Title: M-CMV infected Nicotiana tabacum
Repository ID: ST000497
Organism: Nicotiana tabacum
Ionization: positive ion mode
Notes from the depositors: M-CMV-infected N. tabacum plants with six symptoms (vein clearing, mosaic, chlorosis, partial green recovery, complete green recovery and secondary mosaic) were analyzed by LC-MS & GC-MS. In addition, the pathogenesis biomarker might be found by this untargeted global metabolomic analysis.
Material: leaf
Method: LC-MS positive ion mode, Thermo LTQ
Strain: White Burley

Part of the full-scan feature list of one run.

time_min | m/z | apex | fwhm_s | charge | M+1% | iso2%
6.27 | 965.0 | 1.8e4 | 3 | 1 | 69 | -
6.27 | 870.8 | 1.7e4 | 3 | - | - | -
6.27 | 879.7 | 5.2e4 | 3 | - | - | -
6.27 | 907.9 | 3.7e4 | 3 | - | - | -
6.27 | 637.8 | 2.8e4 | 4 | - | - | -
6.27 | 192.9 | 2.2e4 | 10 | - | - | -
6.27 | 789.8 | 1.8e4 | 4 | - | - | -
6.28 | 484.0 | 4.3e4 | 2 | 1 | 28 | -
6.28 | 768.4 | 3.7e4 | 4 | - | - | -
6.28 | 774.7 | 2.5e4 | 3 | 1 | 41 | -
6.28 | 882.3 | 2.5e4 | 4 | - | - | -
6.28 | 862.5 | 2.3e4 | 3 | - | - | -
6.28 | 871.2 | 2.2e4 | 5 | - | - | -
6.28 | 784.4 | 2.0e4 | 4 | - | - | -
6.28 | 141.0 | 1.9e4 | 6 | - | - | -
6.28 | 790.5 | 1.9e4 | 3 | 1 | 77 | -
6.29 | 904.1 | 8.7e4 | 3 | - | - | -
6.29 | 853.4 | 2.6e4 | 3 | - | - | -
6.29 | 855.3 | 1.8e4 | 5 | - | - | -
6.30 | 394.4 | 2.3e4 | 4 | - | - | -
6.31 | 205.1 | 7.1e4 | 27 | - | - | -
6.31 | 203.1 | 3.5e4 | 24 | - | - | -
6.31 | 376.2 | 2.6e4 | 8 | 1 | 42 | -
6.31 | 206.1 | 2.2e4 | 29 | - | - | -
6.31 | 851.6 | 1.8e4 | 4 | - | - | -
6.31 | 599.2 | 1.6e4 | 2 | - | - | -
6.32 | 204.1 | 4.4e4 | 33 | - | - | -
6.33 | 200.9 | 5.0e4 | 16 | - | - | -
6.33 | 324.4 | 2.1e4 | 13 | - | - | -
6.35 | 305.1 | 2.2e4 | 30 | - | - | -
6.35 | 212.1 | 2.1e4 | 17 | - | - | -
6.36 | 287.0 | 3.6e4 | 19 | - | - | -
6.36 | 295.8 | 3.6e4 | 7 | 1 | 33 | -
6.37 | 195.2 | 7.9e4 | 4 | - | - | -
6.37 | 94.2 | 3.0e4 | 19 | - | - | -
6.38 | 98.9 | 2.3e4 | 23 | - | - | -
6.39 | 92.1 | 2.6e4 | 20 | - | - | -
6.39 | 194.0 | 3.5e4 | 17 | - | - | -
6.39 | 303.5 | 2.2e4 | 7 | - | - | -
6.40 | 295.1 | 3.5e4 | 12 | - | - | -
6.40 | 310.0 | 1.8e4 | 8 | 1 | 33 | -
6.41 | 105.8 | 7.5e4 | 23 | - | - | -
6.41 | 295.9 | 3.1e4 | 18 | - | - | -
6.44 | 188.0 | 2.2e4 | 20 | - | - | -
6.44 | 82.9 | 3.4e4 | 26 | - | - | -
6.45 | 186.1 | 5.1e4 | 33 | - | - | -
6.47 | 212.9 | 2.8e4 | 12 | - | - | -
6.49 | 195.2 | 8.5e4 | 17 | - | - | -
6.49 | 246.0 | 1.8e4 | 14 | - | - | -
6.49 | 105.1 | 3.4e4 | 10 | - | - | -
6.49 | 179.2 | 2.0e4 | 21 | - | - | -
6.49 | 80.2 | 1.9e4 | 4 | - | - | -
6.55 | 202.0 | 3.0e4 | 37 | - | - | -
6.56 | 209.3 | 2.4e4 | 21 | - | - | -
6.59 | 165.0 | 3.5e4 | 35 | - | - | -
6.65 | 286.4 | 1.6e4 | 5 | - | - | -
6.66 | 209.9 | 6.4e4 | 29 | - | - | -
6.70 | 95.6 | 7.3e4 | 5 | - | - | -
6.74 | 303.5 | 1.8e4 | 5 | - | - | -
7.02 | 286.4 | 2.1e4 | 6 | - | - | -
